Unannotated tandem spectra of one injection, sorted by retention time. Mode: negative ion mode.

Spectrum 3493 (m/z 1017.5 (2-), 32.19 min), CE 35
986.8	9999
995.8	4401
999.8	4016
993.5	2367
781.5	1683
977.5	1570
978.1	1473
994.5	1189
987.7	1005
1023.5	977
949.4	949
955.8	763
1000.5	701
964.7	612
782.5	569
790.3	455
937.9	403

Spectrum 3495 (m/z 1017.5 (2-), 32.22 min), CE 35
986.8	9999
993.4	2697
977.8	2350
1000.1	2201
995.7	2119
999.5	1361
781.6	1147
994.5	1066
987.6	886
1023.6	649
964.9	640
938.4	510
878.5	482
960.7	467
949.4	424
1008.5	419
790.5	402

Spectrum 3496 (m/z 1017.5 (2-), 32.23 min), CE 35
1964.6	9999
986.5	7128
995.6	4338
999.8	3745
987.2	3183
993.4	2751
781.6	1820
1979.4	1509
1023.5	1269
978.2	1186
949.4	1164
878.5	1052
955.6	801
964.8	784
999.1	702
977.4	698
994.5	546
960.1	543
964.1	537
790.2	514
931.5	500

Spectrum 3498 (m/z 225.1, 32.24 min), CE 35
179.0	9999
207.1	1349
181.1	860

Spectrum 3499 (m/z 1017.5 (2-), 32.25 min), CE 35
1997.8	9999
987.2	4892
1000.2	1914
996.4	1188
994.5	785
993.5	760
781.5	697
977.9	679
978.7	611
965.2	472
955.9	406

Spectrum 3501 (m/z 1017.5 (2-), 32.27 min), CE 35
986.7	9999
999.7	2408
993.5	2090
977.8	1804
995.4	1302
781.5	1241
1023.5	862
949.5	721
964.6	674

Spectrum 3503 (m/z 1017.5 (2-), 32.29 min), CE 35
987.2	9999
986.6	3357
995.8	2488
993.5	2356
996.5	2066
977.9	1938
1000.1	1793
994.5	1756
1000.8	1749
781.6	1743
965.2	1666
978.5	1493
1009.0	837
782.4	787
950.4	626
988.1	617
932.7	538
956.4	532
1023.7	481
973.7	445

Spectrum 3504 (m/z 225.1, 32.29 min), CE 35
179.1	9999
207.0	720
181.1	688

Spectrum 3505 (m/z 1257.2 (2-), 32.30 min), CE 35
1958.1	9999
1969.2	9179
1205.5	5331
1066.8	4853
1961.6	3979
1993.8	3261
1494.9	1579
1998.5	1473
1939.7	1300
1227.9	1225
1867.1	1203
1924.6	1040
1239.1	1036
1845.4	957
1107.2	874
1955.1	872
1886.7	788
1894.6	705

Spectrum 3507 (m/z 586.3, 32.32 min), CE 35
471.3	9999
470.4	4480
569.3	912
542.3	721
454.4	480
453.6	442

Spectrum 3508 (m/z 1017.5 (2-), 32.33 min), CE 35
987.0	9999
987.6	5014
996.2	3650
978.2	3342
993.4	3029
1000.7	2871
999.9	2248
994.5	1800
781.6	1493
965.4	1322
995.4	1293
956.1	1285
782.6	1225
1023.6	962
1008.6	810
1009.3	705
1024.7	567
950.4	532
977.6	503
949.5	501
960.4	483
973.8	483

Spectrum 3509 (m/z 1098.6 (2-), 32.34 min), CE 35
1017.7	9999
1008.7	5624
1044.6	2695
1053.5	2130
1054.2	1830
1029.8	1289
1038.7	918
1045.3	845
1035.9	622
1080.7	613

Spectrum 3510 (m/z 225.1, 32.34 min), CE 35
179.0	9999
207.0	1360
163.2	469

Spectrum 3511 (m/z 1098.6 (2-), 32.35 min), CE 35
1017.6	9999
1008.5	5004
1053.6	2287
1044.7	1579
986.4	1064
1080.3	927
1038.6	862
1081.2	754
1954.0	582
1043.8	508
1029.6	468
1035.0	442

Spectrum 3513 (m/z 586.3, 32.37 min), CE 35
471.3	9999
470.3	3733
569.4	823
568.5	510
454.4	489

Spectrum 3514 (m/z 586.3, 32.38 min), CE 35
471.4	9999
470.4	3798
472.4	2258
569.3	1135
454.4	471

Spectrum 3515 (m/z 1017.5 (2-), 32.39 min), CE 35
987.7	9999
1983.0	9862
996.7	2971
978.5	2470
1000.6	2470
994.4	1093
995.4	1046
993.4	985
782.5	742
1009.4	720
965.7	705
781.6	613
974.9	449
783.5	413

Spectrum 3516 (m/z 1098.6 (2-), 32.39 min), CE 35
1008.7	9999
1017.5	9584
1018.2	5493
1053.7	5219
1044.7	4245
1038.6	1511
1080.6	1479
1029.6	1301
995.9	792
1022.6	765
1050.8	690
1059.4	644
1000.1	541
1039.3	511
1081.5	475
1076.4	406

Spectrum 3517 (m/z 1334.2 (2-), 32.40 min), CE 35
1244.2	9999
1172.1	2522
1253.3	1666
1214.1	1515
1244.8	1346
1193.0	1037
1235.1	938
1208.2	911
1235.8	880
1172.9	421
1214.9	413

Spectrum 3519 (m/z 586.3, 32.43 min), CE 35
471.3	9999
470.5	5776
569.3	961
542.3	547
568.3	546
452.4	486
454.4	469
356.4	438

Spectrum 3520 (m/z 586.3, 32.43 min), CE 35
471.4	9999
470.5	4797
472.3	2036
569.3	997
454.3	504
568.4	424

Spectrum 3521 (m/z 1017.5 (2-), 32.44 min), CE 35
987.5	9999
978.6	3078
988.2	2317
1000.4	2066
996.5	1516
1001.2	1433
994.4	1316
993.5	1037
1971.3	953
782.5	936
995.4	802
997.2	754
965.5	622
956.8	572
1009.4	508
961.3	478
781.4	447
939.0	421

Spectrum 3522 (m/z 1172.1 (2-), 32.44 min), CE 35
1106.6	9999
1058.3	8261
1107.2	7206
1155.0	7148
1971.0	5429
1515.7	4243
1155.7	3584
810.4	3510
1151.3	3427
1971.9	3166
1045.8	2805
913.2	2749
1098.0	2617
1142.8	2488
1874.0	2229
1516.9	2136
1874.9	1870
1049.4	1653
1094.2	1582
847.8	1470
985.1	1410
1141.7	1367
811.5	1257
1973.0	1196
793.3	1188
1085.9	1179
1098.8	1052
985.7	975

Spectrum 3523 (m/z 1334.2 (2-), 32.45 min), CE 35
1244.3	9999
1172.1	3086
1235.4	2888
1253.0	2328
1214.2	2314
1208.1	1176
1289.0	945
1193.4	504
1253.7	417

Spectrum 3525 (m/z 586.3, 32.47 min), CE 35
471.3	9999
470.4	3740
472.3	2273
569.3	947
568.4	548
454.3	464

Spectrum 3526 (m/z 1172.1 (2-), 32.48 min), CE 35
1106.9	9999
1058.3	3718
1155.0	3635
1970.9	2800
1151.3	2663
1971.9	2600
1515.8	2531
810.4	2193
1098.3	2170
1045.8	1986
913.3	1842
1142.8	1560
1155.6	1487
1037.3	1205
1516.8	1201
1873.8	1125
1875.0	1061
1094.2	997
1085.8	974
793.4	809
1049.9	793
904.8	669
1107.8	567
1154.3	551
847.6	551
985.1	504
1049.0	484
811.4	476

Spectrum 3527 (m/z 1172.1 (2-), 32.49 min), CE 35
1106.6	9999
1970.9	6005
1155.2	4526
1098.0	3757
1058.0	3637
810.4	2927
1515.7	2773
1045.6	2739
1154.6	2331
1151.1	2132
913.0	1993
1049.4	1837
1142.3	1687
1874.0	1632
1972.0	1186
1036.9	1031
1085.5	996
985.0	983
992.6	977
1151.7	837
1143.2	780
1516.7	755
997.6	629
904.4	615
679.4	582
793.5	572
937.1	561
811.5	560

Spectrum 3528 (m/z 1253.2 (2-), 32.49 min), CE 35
1172.3	9999
1208.2	4499
1193.4	871
1163.4	451

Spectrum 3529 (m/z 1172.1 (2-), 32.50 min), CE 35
1106.8	9999
1154.9	5732
1058.4	4516
1971.9	4077
1151.3	3635
810.5	3286
1107.6	3042
1970.9	2741
1155.6	2695
1515.8	2568
913.4	2549
1098.2	2386
1045.9	1853
1516.8	1737
1037.8	1517
1156.2	1471
1143.3	1372
1059.1	1300
1973.0	1288
1094.9	1204
985.3	1064
1874.1	1051
811.5	1023
1142.5	921
1875.0	865
793.4	809
1152.2	743
1517.8	734

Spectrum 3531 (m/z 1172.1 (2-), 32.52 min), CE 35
1106.8	9999
1155.2	5722
1058.4	5014
1151.4	3828
1971.0	3418
1971.8	3042
810.5	2459
1515.8	2373
1045.9	1971
913.2	1836
1098.0	1579
985.4	1525
1154.5	1402
1516.8	1354
1142.9	1348
1098.7	1216
1086.1	892
1873.9	870
1875.1	835
811.5	769
1049.3	767
1085.4	753
1037.0	748
1954.9	581
992.6	560
847.9	541
793.6	503
1141.9	485

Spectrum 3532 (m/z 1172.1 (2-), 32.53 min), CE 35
1106.7	9999
1058.2	4772
1154.9	4521
1971.0	4318
1515.7	3071
810.4	2993
1151.2	2651
1097.9	2358
913.1	1869
1142.7	1687
1045.7	1647
1971.9	1512
1873.9	1329
985.3	1147
1085.5	1098
936.7	858
1954.0	720
1516.9	676
799.1	640
992.6	639
1094.1	619
1153.8	598
793.5	562
904.5	547
1953.2	470
1155.8	460
1037.0	446
1098.8	435

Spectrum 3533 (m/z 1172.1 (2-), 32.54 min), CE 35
1106.8	9999
1155.3	5307
1971.9	3354
1058.8	3091
1107.6	2649
1970.9	2563
810.4	2396
1151.3	2384
1515.7	1806
1045.9	1577
1098.8	1556
913.3	1546
1154.6	1522
1972.9	1522
1097.9	1507
1058.1	1493
1516.7	1367
1152.2	1113
1156.2	1012
1037.3	870
1142.7	854
1085.8	854
793.3	848
1874.9	806
985.3	763
904.8	741
936.7	732
1873.8	588

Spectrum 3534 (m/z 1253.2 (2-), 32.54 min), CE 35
1172.3	9999
1208.3	5283
1193.3	1159
1199.4	457

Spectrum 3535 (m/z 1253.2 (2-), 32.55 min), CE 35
1172.1	9999
1208.2	4655
1983.0	821
1193.2	695
1214.1	591
1223.2	590
1199.2	558
1163.7	531

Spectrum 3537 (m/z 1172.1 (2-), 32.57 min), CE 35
1106.7	9999
1155.0	5844
1970.9	5659
1058.1	3098
810.4	2820
1515.8	2751
1151.1	2397
1873.9	1700
1097.9	1634
1045.6	1304
1085.5	1143
1037.0	1130
913.0	1095
1094.3	961
1058.7	931
1142.6	827
1972.1	757
985.1	680
1046.2	621
1049.4	586
793.5	529
1516.6	518
936.7	509
1151.8	506
904.5	474
1953.9	459
1452.7	434
1098.7	408

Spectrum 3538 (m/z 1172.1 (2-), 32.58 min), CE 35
1106.8	9999
1154.9	4646
1058.4	4243
1971.9	4135
1155.8	3991
1151.4	3884
1970.9	3462
1515.7	2773
1107.6	2431
913.3	2336
810.5	2308
1098.7	2048
1045.9	1878
1516.7	1852
1973.0	1660
1143.0	1429
985.3	1376
1094.7	1305
1059.1	1271
1097.9	1150
1873.9	1049
811.5	983
1037.6	895
1037.0	875
1046.7	824
1050.1	743
847.9	737
679.4	713

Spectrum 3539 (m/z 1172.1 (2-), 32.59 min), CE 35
1107.8	9999
1107.0	9613
1971.9	6430
1155.5	5825
1058.8	5537
913.6	3967
1151.8	3901
1156.1	3589
1972.9	3120
1970.8	3108
1516.8	2978
810.4	2968
1098.4	2746
1515.9	2168
1154.9	1944
811.4	1902
1046.0	1782
1099.3	1717
1143.1	1683
1046.7	1656
1517.8	1603
1086.0	1570
985.7	1556
1875.0	1555
1094.7	1511
1049.8	1374
1974.0	1371
1876.0	1229

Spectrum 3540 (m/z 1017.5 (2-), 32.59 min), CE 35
987.1	9999
986.5	8900
1000.0	6474
994.5	3261
781.6	3142
995.8	2912
993.4	2431
977.7	1911
964.5	1882
1963.3	1609
1023.4	1505
978.9	1301
975.4	1154
949.4	1010
1000.9	957
965.4	852
1009.1	770
987.8	659
943.0	643
950.4	616
956.3	616
931.5	594
878.5	586

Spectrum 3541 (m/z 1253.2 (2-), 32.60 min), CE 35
1172.3	9999
1208.3	5532
1193.1	948
1199.3	493

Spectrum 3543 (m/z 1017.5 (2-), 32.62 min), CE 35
986.4	9999
999.7	4201
993.5	3464
995.6	3161
781.5	2693
987.1	2536
977.6	1915
964.5	1394
949.4	882
955.6	867
1023.5	817
931.5	653
960.0	619
994.4	570
938.0	567
790.5	454
975.4	429
978.2	406
878.5	404

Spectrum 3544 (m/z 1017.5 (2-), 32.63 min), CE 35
986.8	9999
999.8	3349
995.7	3010
993.5	2325
978.1	1548
781.6	1322
977.4	1069
1023.5	661
994.4	649
949.5	626
987.6	525
878.4	481
1000.5	468
1008.7	459
938.2	423
965.1	403

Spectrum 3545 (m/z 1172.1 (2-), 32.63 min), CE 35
1107.1	9999
1107.8	9101
1155.4	8031
1972.0	6386
1058.5	4616
1151.8	4387
1516.7	4333
1059.3	4167
1156.3	3447
810.5	3281
1098.4	2929
1973.0	2732
913.5	2636
1143.0	2319
1037.5	2228
1046.1	2197
1099.2	2191
1517.8	1918
811.6	1649
1875.0	1589
1094.5	1411
1085.9	1361
985.5	1329
1973.9	1329
914.4	1315
1142.1	1067
1049.9	1042
1515.7	1029

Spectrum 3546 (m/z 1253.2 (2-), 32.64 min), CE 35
1172.6	9999
1208.6	7240
1981.2	3877
1193.5	816
1199.8	522
1223.4	413

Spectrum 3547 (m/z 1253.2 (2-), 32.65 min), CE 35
1172.2	9999
1208.1	5746
1163.7	986
1214.1	744
1193.2	651
1223.2	617
1985.9	424

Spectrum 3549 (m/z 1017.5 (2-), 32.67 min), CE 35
986.6	9999
993.6	3017
977.6	2345
995.5	2286
999.5	2137
781.6	2119
949.5	1192
1991.7	1155
1000.1	915
955.5	895
964.8	859
1023.6	843
931.6	615
1995.3	575
996.2	546
1980.8	499
960.1	465
938.2	408

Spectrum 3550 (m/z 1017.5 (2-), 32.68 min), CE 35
986.8	9999
999.8	3171
993.4	2793
995.7	2676
977.8	2658
781.5	1609
964.8	904
994.5	879
1000.6	668
1023.4	655
949.4	630
955.7	611
782.6	600
938.3	502
878.5	488

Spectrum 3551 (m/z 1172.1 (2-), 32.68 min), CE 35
1107.2	9999
1155.7	5331
1972.1	4360
1058.6	3017
1098.3	3010
1151.7	2929
1973.0	2676
1155.0	2491
1046.6	2141
1516.8	2091
1059.4	1710
1108.0	1694
810.4	1526
985.4	1520
1094.7	1496
913.5	1478
1971.2	1315
1086.1	1247
1143.0	1186
1045.8	1178
811.5	1167
1099.0	1161
1049.9	1117
1037.6	1109
1156.8	1000
1974.0	831
1517.8	825
1515.6	816

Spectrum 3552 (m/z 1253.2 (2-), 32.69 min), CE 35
1172.1	9999
1208.2	7333
1214.2	1005
1223.1	812
1045.8	566
1193.3	426

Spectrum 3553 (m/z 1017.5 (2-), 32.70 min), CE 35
986.9	9999
987.5	4404
999.9	4018
996.2	3964
977.9	3103
993.5	3034
1000.7	2123
781.5	1977
995.5	1975
994.5	1899
1008.7	1576
978.5	1483
955.8	844
782.6	825
1023.5	770
938.3	722
960.5	614
949.4	596
965.6	585
964.8	567
1024.8	546
1983.3	530
851.4	458
931.5	437
975.3	429
976.4	414

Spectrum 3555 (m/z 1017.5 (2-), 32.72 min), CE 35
986.6	9999
977.7	2583
993.5	2489
999.4	2121
995.5	1758
781.6	1742
1000.1	1278
960.1	848
949.6	828
1023.5	765
955.5	640
964.5	637
996.1	549
994.6	459
973.7	410
938.1	407
851.1	403

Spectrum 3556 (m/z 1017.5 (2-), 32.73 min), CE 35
987.0	9999
987.7	5375
1000.5	4274
995.9	2881
994.5	2578
993.5	2208
977.9	2020
999.9	1936
996.5	1754
781.4	1442
956.2	1195
782.5	1103
978.7	1091
965.0	1030
1008.8	1025
960.8	591
1024.5	581
949.5	543
1023.5	515
938.3	514
950.5	488
975.5	446
974.3	414

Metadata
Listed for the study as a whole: food metagenome, blank sample
Mass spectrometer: LTQ-FT (Thermo Fisher Scientific)
Sample: organism: food metagenome; food: Bread
Project: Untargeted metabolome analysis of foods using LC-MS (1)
